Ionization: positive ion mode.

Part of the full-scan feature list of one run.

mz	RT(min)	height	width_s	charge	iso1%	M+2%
565.553	15.26	2.2e1	3	-	-	-
471.328	15.27	6.5e1	12	-	-	-
662.652	15.27	3.8e1	5	1	54	-
138.979	15.27	3.5e1	18	-	-	-
611.181	15.27	3.0e1	3	-	-	-
453.777	15.27	2.9e1	10	-	-	-
542.550	15.27	2.7e1	6	-	-	-
684.639	15.27	2.1e1	8	-	-	-
113.014	15.28	9.4e1	49	-	-	-
550.531	15.28	4.6e1	3	-	-	-
799.532	15.28	4.6e1	3	-	-	-
574.535	15.28	3.5e1	7	-	-	-
660.634	15.28	3.3e1	4	-	-	-
146.983	15.28	2.3e1	4	-	-	-
529.249	15.29	7.9e1	15	-	-	-
592.579	15.29	5.3e1	6	-	-	-
602.563	15.29	3.3e1	7	-	-	-
612.537	15.29	2.4e1	4	-	-	-
525.512	15.29	2.1e1	5	-	-	-
592.264	15.30	7.2e1	4	-	-	-
463.301	15.30	5.3e1	3	-	-	-
596.615	15.30	4.1e1	7	-	-	-
520.482	15.30	3.7e1	17	-	-	-
616.574	15.30	3.7e1	9	-	-	-
641.250	15.30	3.0e1	3	-	-	-
582.211	15.30	3.0e1	5	-	-	-
676.657	15.30	2.7e1	8	-	-	-
968.556	15.30	2.3e1	7	-	-	-
583.213	15.30	2.1e1	3	-	-	-
112.516	15.31	9.4e1	43	-	-	-
559.129	15.31	6.7e1	3	-	-	-
165.989	15.31	4.4e1	10	-	-	-
595.597	15.31	4.2e1	3	-	-	-
608.599	15.31	4.2e1	5	-	-	-
596.602	15.31	4.1e1	8	-	-	-
560.512	15.31	3.8e1	9	-	-	-
540.546	15.31	3.8e1	6	-	-	-
357.295	15.31	2.7e1	3	-	-	-
969.572	15.31	2.3e1	6	-	-	-
614.548	15.31	2.3e1	3	-	-	-
441.314	15.31	5.7e1	3	-	-	-
536.524	15.31	4.8e1	6	-	-	-
270.274	15.31	4.4e1	4	-	-	-
509.275	15.31	3.3e1	11	-	-	-
371.099	15.31	2.8e1	2	-	-	-
531.273	15.31	2.8e1	6	-	-	-
609.616	15.31	2.7e1	6	-	-	-
829.516	15.32	6.6e1	4	1	46	-
634.627	15.32	4.2e1	8	-	-	-
482.478	15.32	2.7e1	6	-	-	-
542.216	15.32	2.7e1	5	-	-	-
658.634	15.32	2.7e1	5	-	-	-
286.902	15.32	2.3e1	4	-	-	-
580.205	15.32	2.2e1	7	-	-	-
535.511	15.32	2.1e1	6	-	-	-
617.420	15.33	7.9e1	4	-	-	-
600.410	15.33	7.1e1	5	1	57	-
828.525	15.33	5.9e1	4	-	-	-
599.410	15.33	5.6e1	7	-	-	-
526.534	15.33	4.2e1	7	-	-	-
546.503	15.33	4.1e1	16	-	-	-
567.551	15.33	2.8e1	4	-	-	-
630.600	15.33	2.7e1	11	-	-	-
561.519	15.33	2.5e1	7	-	-	-
548.514	15.34	5.7e1	14	-	-	-
594.591	15.34	5.5e1	5	-	-	-
538.534	15.34	5.3e1	9	-	-	-
145.956	15.34	5.0e1	32	-	-	-
581.568	15.34	2.7e1	4	-	-	-
690.684	15.34	2.5e1	6	-	-	-
702.687	15.34	2.1e1	8	-	-	-
427.299	15.35	7.8e1	7	-	-	-
524.511	15.35	5.6e1	5	-	-	-
564.548	15.35	5.5e1	5	-	-	-
610.614	15.35	4.6e1	10	-	-	-
635.625	15.35	2.5e1	5	-	-	-
156.993	15.35	2.4e1	5	-	-	-
584.512	15.35	2.4e1	4	-	-	-
114.014	15.35	2.4e1	23	-	-	-
632.609	15.36	4.4e1	4	-	-	-
515.358	15.36	3.0e1	9	-	-	-
686.657	15.36	2.4e1	10	-	-	-
597.622	15.36	2.2e1	6	-	-	-
140.995	15.36	7.5e1	18	-	-	-
546.494	15.36	3.8e1	4	-	-	-
658.619	15.36	3.4e1	5	-	-	-
676.671	15.36	2.7e1	6	-	-	-
649.642	15.36	2.4e1	6	-	-	-
550.525	15.37	5.6e1	9	-	-	-
453.782	15.37	3.1e1	9	-	-	-
531.264	15.37	2.8e1	9	-	-	-
523.501	15.37	2.8e1	7	-	-	-
591.565	15.37	2.6e1	4	-	-	-
512.515	15.38	3.2e1	7	-	-	-
480.448	15.38	2.3e1	6	-	-	-
645.606	15.38	2.1e1	13	-	-	-
497.483	15.38	2.1e1	13	-	-	-
663.646	15.38	2.0e1	6	-	-	-
243.882	15.39	7.5e1	12	-	-	-
540.548	15.39	4.7e1	7	-	-	-
539.535	15.39	3.2e1	13	-	-	-
572.513	15.39	2.9e1	12	-	-	-
680.700	15.39	2.2e1	6	-	-	-
593.576	15.40	3.3e1	3	-	-	-
284.907	15.40	3.3e1	12	-	-	-
661.640	15.40	2.1e1	12	-	-	-
538.524	15.41	6.1e1	5	-	-	-
317.282	15.41	5.6e1	3	-	-	-
674.646	15.41	3.4e1	22	-	-	-
553.541	15.41	3.1e1	6	-	-	-
638.652	15.41	3.1e1	3	-	-	-
508.274	15.42	8.3e1	14	-	-	-
534.499	15.42	3.8e1	7	-	-	-
648.639	15.42	3.7e1	14	-	-	-
660.636	15.42	3.0e1	6	-	-	-
616.585	15.42	2.9e1	5	-	-	-
138.981	15.42	2.6e1	9	-	-	-
692.607	15.42	2.4e1	4	-	-	-
574.525	15.42	4.8e1	4	-	-	-
568.570	15.42	4.4e1	20	-	-	-
662.659	15.42	4.3e1	4	-	-	-
482.464	15.42	2.9e1	10	-	-	-
256.910	15.42	2.1e1	4	-	-	-
733.449	15.43	5.0e1	6	-	-	-
632.598	15.43	4.7e1	4	-	-	-
776.468	15.43	3.4e1	4	-	-	-
467.273	15.43	3.4e1	4	-	-	-
146.977	15.43	2.7e1	3	-	-	-
484.476	15.43	2.4e1	7	-	-	-
569.584	15.43	2.4e1	4	-	-	-
555.562	15.43	2.0e1	11	-	-	-
383.273	15.44	4.7e1	6	-	-	-
165.990	15.44	3.4e1	14	-	-	-
567.565	15.44	3.2e1	8	-	-	-
600.546	15.44	3.1e1	8	-	-	-
284.916	15.44	2.5e1	3	-	-	-
512.513	15.45	4.2e1	6	-	-	-
532.487	15.45	2.8e1	8	-	-	-
525.511	15.45	2.6e1	3	-	-	-
642.597	15.45	2.3e1	4	-	-	-
117.962	15.45	2.1e1	12	-	-	-
182.963	15.46	5.3e1	25	-	-	-
582.587	15.46	4.7e1	12	-	-	-
604.577	15.46	4.7e1	12	-	-	-
560.517	15.46	4.3e1	9	-	-	-
586.528	15.46	3.1e1	9	-	-	-
523.498	15.46	2.5e1	5	-	-	-
570.587	15.46	2.0e1	3	-	-	-
608.610	15.47	5.0e1	6	-	-	-
616.575	15.47	4.0e1	6	-	-	-
617.422	15.47	3.9e1	4	-	-	-
650.647	15.47	3.6e1	3	-	-	-
505.241	15.47	3.5e1	7	-	-	-
600.404	15.47	3.4e1	4	-	-	-
887.537	15.47	3.3e1	4	-	-	-
480.454	15.47	2.7e1	6	-	-	-
658.629	15.47	2.7e1	3	-	-	-
587.532	15.47	2.5e1	5	-	-	-
542.550	15.47	2.1e1	5	-	-	-
536.515	15.47	5.6e1	28	-	-	-
588.547	15.47	4.8e1	13	1	53	-
548.509	15.47	4.5e1	7	-	-	-
649.634	15.47	3.0e1	11	-	-	-
676.673	15.47	3.0e1	5	-	-	-
556.581	15.47	2.2e1	5	-	-	-
729.420	15.48	7.9e1	5	-	-	-
576.543	15.48	6.8e1	25	-	-	-
144.983	15.48	5.5e1	28	-	-	-
622.615	15.48	4.8e1	5	-	-	-
632.609	15.48	4.5e1	3	-	-	-
607.587	15.48	3.2e1	5	-	-	-
688.663	15.48	2.9e1	10	-	-	-
611.630	15.48	2.7e1	8	-	-	-
706.689	15.48	2.1e1	3	-	-	-
580.206	15.48	2.1e1	2	-	-	-
496.487	15.49	3.2e1	12	-	-	-
628.588	15.49	3.0e1	5	-	-	-
666.669	15.49	2.6e1	4	-	-	-
597.608	15.49	2.3e1	9	-	-	-
317.283	15.49	2.2e1	3	-	-	-
441.313	15.50	7.8e1	3	-	-	-
510.499	15.50	4.8e1	21	-	-	-
660.628	15.50	3.9e1	3	-	-	-
427.300	15.50	3.7e1	7	-	-	-
623.627	15.50	3.1e1	18	-	-	-
537.518	15.50	2.9e1	7	-	-	-
549.518	15.50	2.8e1	6	-	-	-
615.562	15.50	2.3e1	14	-	-	-
138.978	15.50	2.2e1	3	-	-	-
651.657	15.50	2.2e1	2	-	-	-
560.508	15.51	3.9e1	3	-	-	-
635.624	15.51	3.2e1	11	-	-	-
245.878	15.51	3.0e1	12	-	-	-
531.273	15.51	2.9e1	6	-	-	-
335.309	15.51	2.7e1	4	-	-	-
515.353	15.51	2.5e1	6	-	-	-
492.449	15.51	2.1e1	15	-	-	-
334.311	15.52	8.3e1	6	-	-	-
566.560	15.52	7.8e1	24	-	-	-
538.525	15.52	5.6e1	4	-	-	-
